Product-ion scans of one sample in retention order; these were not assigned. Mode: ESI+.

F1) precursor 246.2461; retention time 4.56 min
+++, >30%: 246.245
++, 5-30%: 88.079; 202.217; 228.237

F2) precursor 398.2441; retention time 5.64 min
+++, >30%: 398.243
++, 5-30%: 115.963; 133.974; 379.315
+, <5%: 373.961; 380.325

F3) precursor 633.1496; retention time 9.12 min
+++, >30%: 633.148
++, 5-30%: 223.067; 225.061; 227.044; 299.065; 300.068; 301.064; 355.070; 356.071; 357.072; 358.076
+, <5%: 224.067; 359.032; 373.102

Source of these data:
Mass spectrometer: impact
Run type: blank
Method: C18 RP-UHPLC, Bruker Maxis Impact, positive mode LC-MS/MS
